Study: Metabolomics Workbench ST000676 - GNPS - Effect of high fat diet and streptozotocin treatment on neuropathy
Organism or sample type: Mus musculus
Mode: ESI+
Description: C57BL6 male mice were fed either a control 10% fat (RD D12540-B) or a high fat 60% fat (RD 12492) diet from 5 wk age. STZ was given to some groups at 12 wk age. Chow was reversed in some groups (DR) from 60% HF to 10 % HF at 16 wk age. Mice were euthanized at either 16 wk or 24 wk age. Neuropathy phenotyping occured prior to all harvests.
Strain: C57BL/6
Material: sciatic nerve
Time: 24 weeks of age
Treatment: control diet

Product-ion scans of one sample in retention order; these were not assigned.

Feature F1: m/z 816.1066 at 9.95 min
# m/z|Rel. Int. (%)
124.9989|2
184.0731|100
185.0776|3
631.5825|2
653.6617|5
728.5801|2
797.6799|5
813.1818|1

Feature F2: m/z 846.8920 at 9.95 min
# m/z|Rel. Int. (%)
546.4605|18
547.4691|46
548.4740|69
549.4766|68
550.4910|7
551.4951|7
572.4749|7
573.4856|56
574.4896|96
575.4919|100
577.5078|7
600.5073|11
601.5120|17
602.5238|13
603.5256|18
811.7083|12
829.7182|63
844.0419|7

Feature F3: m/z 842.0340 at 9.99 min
# m/z|Rel. Int. (%)
184.0713|100
422.4348|4
545.4518|3
547.4941|6
549.4968|13
551.5140|6
571.4863|15
573.4594|6
575.4713|6
575.5322|3
599.5024|12
660.6364|3
661.6806|16
823.6967|25
823.7385|10
824.6685|4
827.6746|4
827.7395|14

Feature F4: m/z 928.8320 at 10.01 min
# m/z|Rel. Int. (%)
74.0984|1
88.1131|1
102.1281|27
184.0723|3
599.4974|1
827.6948|1
870.6961|2
911.6992|1
925.8607|1
928.8206|100

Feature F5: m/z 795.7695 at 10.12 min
# m/z|Rel. Int. (%)
211.2058|2
237.2208|2
239.2367|2
495.4400|10
496.4435|17
521.4553|66
522.4587|100
523.4704|45
524.4740|74
549.4866|47
550.4900|90
551.5020|8
552.5074|19
577.5168|6
578.5212|17
778.6996|5
793.1859|3

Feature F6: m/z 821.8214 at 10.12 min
# m/z|Rel. Int. (%)
237.2209|7
239.2364|3
521.4533|41
522.4570|49
523.4688|12
524.4739|21
547.4683|61
548.4720|79
549.4834|81
550.4869|100
552.0275|5
575.5002|38
576.5035|54
577.5168|10
578.5190|22
604.5358|6
804.7125|23
819.1204|7

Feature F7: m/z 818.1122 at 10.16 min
# m/z|Rel. Int. (%)
184.0721|100
185.0773|16
519.4140|4
521.4738|14
545.4579|8
546.4489|4
547.4683|57
549.4846|8
551.5069|5
575.4928|4
633.5689|13
633.5999|4
730.5644|4

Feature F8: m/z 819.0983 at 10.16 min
# m/z|Rel. Int. (%)
123.1178|3
184.0724|14
186.0721|4
237.2231|3
519.4445|11
521.4456|10
521.4674|6
545.4684|5
547.4747|100
548.4833|3
549.4695|5
549.4910|9
551.4884|4
573.4708|9
575.4977|19
577.5027|5
633.5822|4
633.6094|6

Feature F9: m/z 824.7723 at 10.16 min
# m/z|Rel. Int. (%)
523.4631|16
524.4628|27
525.4735|22
526.4745|16
548.4719|21
549.4741|50
550.4812|91
551.4863|100
552.4963|78
553.4973|55
576.5043|7
577.4949|10
577.5134|17
578.5149|25
579.5010|9
579.5218|18
581.5270|7
807.7173|7

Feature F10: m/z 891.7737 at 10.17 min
# m/z|Rel. Int. (%)
88.1124|100
89.1148|10
573.4749|4
574.4859|5
575.5021|8
578.5163|8
587.4974|3
609.3937|3
611.4033|3
637.4241|6
831.7292|7
831.7632|4
873.8513|4

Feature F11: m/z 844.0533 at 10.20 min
# m/z|Rel. Int. (%)
184.0716|100
545.4501|5
547.4683|14
571.4676|17
572.4517|9
573.4734|39
573.4938|12
573.5210|5
575.4966|8
575.5068|5
589.5173|5
599.5006|5
601.5187|3
659.5748|7
659.6290|5
689.6236|9
827.7432|4
841.9838|8

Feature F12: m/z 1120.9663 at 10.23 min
# m/z|Rel. Int. (%)
339.2840|1
427.3069|2
575.4962|1
620.5859|2
620.6059|1
630.6079|1
638.6209|1
646.6277|2
648.6214|1
658.6451|3
659.5991|1
668.6564|1
674.6259|1
676.6577|19
694.6672|33
1102.9543|69
1103.0421|1
1120.9648|100
